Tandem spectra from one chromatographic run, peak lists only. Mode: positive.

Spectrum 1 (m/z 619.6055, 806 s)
# mz | INTENSITY
309.2190 | 100.0
335.0544 | 46.4
336.0089 | 51.3
337.2191 | 78.8
361.1506 | 56.7
418.9675 | 45.7
485.0990 | 63.4
600.2488 | 40.7
601.4701 | 83.3
617.3651 | 39.5

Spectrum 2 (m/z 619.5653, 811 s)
# mz | INTENSITY
306.9924 | 43.7
309.2506 | 100.0
310.2071 | 24.0
321.1357 | 23.3
336.0522 | 28.8
337.1014 | 28.1
362.9961 | 38.6
558.2560 | 29.1
599.4313 | 58.4
601.5007 | 40.9

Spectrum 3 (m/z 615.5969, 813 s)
# mz | INTENSITY
195.0327 | 15.7
301.0499 | 10.2
319.0829 | 12.3
335.0919 | 100.0
336.1212 | 13.9
360.1676 | 8.4
415.0679 | 22.5
597.3520 | 26.6
598.4559 | 9.5
613.3188 | 13.2

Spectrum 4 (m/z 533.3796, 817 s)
# mz | INTENSITY
329.1028 | 6.1
371.1171 | 17.6
372.1150 | 63.7
373.1058 | 24.1
415.0995 | 30.9
416.1037 | 6.2
429.1606 | 7.0
431.1269 | 100.0
432.1009 | 15.9
475.1492 | 9.1

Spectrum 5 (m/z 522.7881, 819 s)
# mz | INTENSITY
270.2232 | 74.2
271.2603 | 17.8
298.2527 | 100.0
299.2404 | 25.4
311.1772 | 12.1
335.0455 | 6.2
481.9293 | 11.1
499.1541 | 7.0
504.9414 | 7.1
505.2038 | 16.4

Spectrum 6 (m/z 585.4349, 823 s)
# mz | INTENSITY
194.9405 | 14.4
354.0628 | 14.1
355.0479 | 36.5
356.1003 | 11.1
397.0472 | 9.9
423.0430 | 13.5
467.0728 | 100.0
468.0768 | 13.6
481.1320 | 48.4
483.0699 | 9.6

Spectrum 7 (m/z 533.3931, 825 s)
# mz | INTENSITY
320.9227 | 14.1
371.0113 | 16.5
372.0574 | 77.2
389.0486 | 14.4
415.0920 | 26.8
429.1269 | 25.5
431.0380 | 100.0
432.0986 | 13.8
515.0723 | 25.0
531.3962 | 14.4

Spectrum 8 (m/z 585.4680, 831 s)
# mz | INTENSITY
249.0342 | 35.2
267.0697 | 31.4
283.9878 | 24.0
294.9789 | 24.6
355.0588 | 21.4
371.0557 | 100.0
371.9717 | 21.4
449.1941 | 33.9
467.0837 | 80.8
481.1683 | 25.9

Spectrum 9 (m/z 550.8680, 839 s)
# mz | INTENSITY
254.0888 | 6.0
296.3456 | 7.2
298.1948 | 100.0
299.1828 | 30.6
339.0795 | 13.3
392.9417 | 7.9
419.0673 | 8.8
456.0219 | 6.2
479.2149 | 6.9
530.4460 | 8.7

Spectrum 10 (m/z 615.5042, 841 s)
# mz | INTENSITY
195.0131 | 16.3
333.0427 | 4.4
335.0619 | 100.0
336.0416 | 15.8
354.8520 | 5.3
355.8861 | 6.7
356.9758 | 12.6
357.8211 | 6.0
415.0343 | 13.3
597.4258 | 5.4

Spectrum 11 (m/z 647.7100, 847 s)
# mz | INTENSITY
262.9730 | 23.8
285.0109 | 11.5
328.0648 | 16.8
419.0026 | 95.0
419.9414 | 10.3
463.1966 | 16.9
513.1924 | 100.0
514.2001 | 37.2
627.2581 | 9.2
645.2990 | 11.9

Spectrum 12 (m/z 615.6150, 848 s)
# mz | INTENSITY
194.9932 | 29.0
333.1318 | 12.6
335.0711 | 100.0
336.0671 | 17.5
355.8517 | 8.5
356.8823 | 12.6
415.0041 | 16.4
557.3326 | 17.6
558.3488 | 8.3
597.4404 | 8.4

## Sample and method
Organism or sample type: Fungi
Instrument: amaZon X
Preparation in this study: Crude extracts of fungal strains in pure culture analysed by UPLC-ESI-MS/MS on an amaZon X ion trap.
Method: UPLC-ESI-MS/MS, amaZon X
Setting: root endosphere isolate
Material: crude extract of pure fungal culture
Dataset: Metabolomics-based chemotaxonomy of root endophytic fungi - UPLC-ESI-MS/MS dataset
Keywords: Endophytes, Fungi
